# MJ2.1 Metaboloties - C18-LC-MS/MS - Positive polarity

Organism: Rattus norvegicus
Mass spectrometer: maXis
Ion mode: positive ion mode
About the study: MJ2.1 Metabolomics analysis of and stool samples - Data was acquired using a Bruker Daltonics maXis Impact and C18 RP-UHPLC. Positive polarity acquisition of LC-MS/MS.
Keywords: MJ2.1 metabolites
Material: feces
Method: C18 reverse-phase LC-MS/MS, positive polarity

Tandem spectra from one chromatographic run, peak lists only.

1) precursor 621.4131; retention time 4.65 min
strong (>30%): 531.3794 390.3011 140.0685
medium (5-30%): 621.4093 489.0005 396.2928 372.2888 267.0005 214.1066 194.1151 105.9662 85.9473 84.0446

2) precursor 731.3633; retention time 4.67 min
strong (>30%): 617.3312 492.2473 315.1672 202.0841 190.0839 148.0732
medium (5-30%): 618.3323 367.1626 327.1674
weak (<5%): 448.2595 281.1622 203.0860 158.0945 134.0970

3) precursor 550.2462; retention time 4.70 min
strong (>30%): 509.2201 445.2040 427.1930
medium (5-30%): 527.2275 510.2204 481.2255 463.2137 446.2077 444.2032 409.1839 407.1667 355.2646 159.1165 140.0685

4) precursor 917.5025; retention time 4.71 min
strong (>30%): 445.2035 427.1956
medium (5-30%): 509.2205 463.2129 355.2623
weak (<5%): 871.5076 625.4731 409.1826 234.0000 230.0566 212.8878 173.1855 108.9227

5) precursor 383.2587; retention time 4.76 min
strong (>30%): 383.2610 365.2466
medium (5-30%): 319.1894 255.2099 213.1641 173.1327 171.1165 169.1016 159.1173 147.1173 145.1017 119.0858 107.0853 95.0856

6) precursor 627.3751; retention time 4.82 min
strong (>30%): 335.1963 210.1127 192.1021
medium (5-30%): 150.0915

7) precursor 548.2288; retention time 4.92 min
strong (>30%): 461.2001 443.1888 140.0681
medium (5-30%): 539.6616 518.4187 513.5386 479.2112 432.2401 342.0863 59.9555 54.0209

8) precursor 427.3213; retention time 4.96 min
strong (>30%): 427.3238 409.3145 356.2680 355.2626 301.1542 121.1013 109.1013 107.0856 95.0855 93.0700 81.0701 69.0703
medium (5-30%): 159.1169 147.1168

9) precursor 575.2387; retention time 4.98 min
strong (>30%): 450.1550 330.0972
medium (5-30%): 575.2392 451.1579 312.0860
weak (<5%): 331.1014 270.0755 202.0859 126.0915 83.0857 55.0547

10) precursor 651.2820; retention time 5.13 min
strong (>30%): 365.1163 180.1018
medium (5-30%): 651.2843 472.1891 366.1170 359.1039 347.1060 333.1255
weak (<5%): 526.1942 377.1165 357.2805 305.0930 252.0321 81.0700

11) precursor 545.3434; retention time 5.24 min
strong (>30%): 545.3505
medium (5-30%): 527.3243 509.3192 501.3567 378.4189 367.7986 356.1931 355.1851 211.0927 127.8587 58.0285

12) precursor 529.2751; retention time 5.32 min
strong (>30%): 429.2088 411.1989
medium (5-30%): 470.2356 465.2276 447.2182 430.2117
weak (<5%): 511.3458

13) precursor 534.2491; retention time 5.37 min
strong (>30%): 447.2174 429.2083 411.1973
medium (5-30%): 494.2281 493.2253 465.2534 450.2021 449.2003 446.2066 409.1823 393.1732 140.0679
weak (<5%): 475.2121 383.3331

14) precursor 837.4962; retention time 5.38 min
strong (>30%): 445.2044 411.1991
medium (5-30%): 837.4946 463.2148 446.2076 415.1917 414.2690 413.2679 409.1824 371.1686 355.1709
weak (<5%): 428.1965 412.2014 410.1871

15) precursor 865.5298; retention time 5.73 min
strong (>30%): 473.2376 437.2653 82.9451 80.9481
medium (5-30%): 475.2365 474.2429 473.3229 471.2214 436.2476 435.2487
weak (<5%): 831.0153 475.3053 160.9158 79.9409

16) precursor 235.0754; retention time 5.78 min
strong (>30%): 207.0538 192.0633 189.0436
medium (5-30%): 183.0582 177.0667 171.0324 168.0618 119.9424 57.0702 56.9654
weak (<5%): 152.0166

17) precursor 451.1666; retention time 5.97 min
strong (>30%): 428.1518 405.1359 177.0362
medium (5-30%): 429.1552 423.1459 406.1386 387.1252 223.0414 209.0260 193.0312 119.0858
weak (<5%): 325.1249 239.1073 133.1018

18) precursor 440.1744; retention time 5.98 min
strong (>30%): 417.1580 407.1740 389.1636
medium (5-30%): 408.1767 399.1485 390.1673 371.1525 353.1421 345.1733 161.0122

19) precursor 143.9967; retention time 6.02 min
strong (>30%): 88.0232 79.0180
medium (5-30%): 122.0192 121.9661 84.9598 70.0128 56.9653
weak (<5%): 102.9703 97.0284 62.9294

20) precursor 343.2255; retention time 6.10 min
strong (>30%): 343.2244
medium (5-30%): 296.2943 191.1041 163.0755 116.8997 105.0334 83.0857
weak (<5%): 246.7525 58.0215

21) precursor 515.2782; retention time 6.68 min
strong (>30%): 469.2464 451.2284 433.2193 415.2126 413.1978 140.0688
medium (5-30%): 474.2506 470.2492 450.2397 432.2279 359.1890 357.1745 341.1754 203.0211

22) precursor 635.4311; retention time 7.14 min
strong (>30%): 149.0962
medium (5-30%): 355.2641 263.1638 245.1540
weak (<5%): 373.2733

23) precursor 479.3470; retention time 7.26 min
strong (>30%): 398.3494 397.3493 219.2042 191.1043 72.1022

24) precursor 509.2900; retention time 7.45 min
strong (>30%): 261.1484 243.1390
medium (5-30%): 483.1867 245.0476 215.1436 99.0441
weak (<5%): 176.1794 165.0917 103.0477 71.9730 54.9073

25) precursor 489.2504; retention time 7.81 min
strong (>30%): 489.2506
medium (5-30%): 353.1993 351.1830 275.0562 263.0577 231.0526 227.0579 217.0372 213.0419 209.0836 199.0260 189.0060 181.0517 145.0159

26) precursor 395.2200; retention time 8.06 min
strong (>30%): 349.1884 331.1774 313.1665 189.0052 177.0058 174.9901 173.0111 116.9718
medium (5-30%): 372.2063 203.0210 191.0208 181.0519 158.9955 116.9843

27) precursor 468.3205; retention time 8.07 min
strong (>30%): 468.3210
medium (5-30%): 319.2606 172.0495
weak (<5%): 320.2614 214.7889 213.0878 202.0385 187.0365 173.0572

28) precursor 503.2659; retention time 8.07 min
strong (>30%): 503.2650
medium (5-30%): 353.1986 351.1828 295.1193 281.1043 277.0727 231.0522 227.0576 217.0371 213.0422 209.0829 199.0272 189.0059 181.0517

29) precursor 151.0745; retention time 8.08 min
strong (>30%): 97.0096 88.0043
medium (5-30%): 138.9801 133.9746 115.9640 111.0202 87.0041 78.9988
weak (<5%): 116.9719 106.0149

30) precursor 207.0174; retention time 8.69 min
strong (>30%): 133.9747 115.9641
medium (5-30%): 184.0016 165.9908 165.1136
weak (<5%): 166.0976 156.9909 148.0864 124.0871 116.9717 84.9598

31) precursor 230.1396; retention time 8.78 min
strong (>30%): 230.1410 184.8892 165.9621 121.9728
medium (5-30%): 183.9724 165.9858 148.0871 144.9895 136.9603 120.9649 119.9575 118.9491 107.8918
weak (<5%): 63.0320
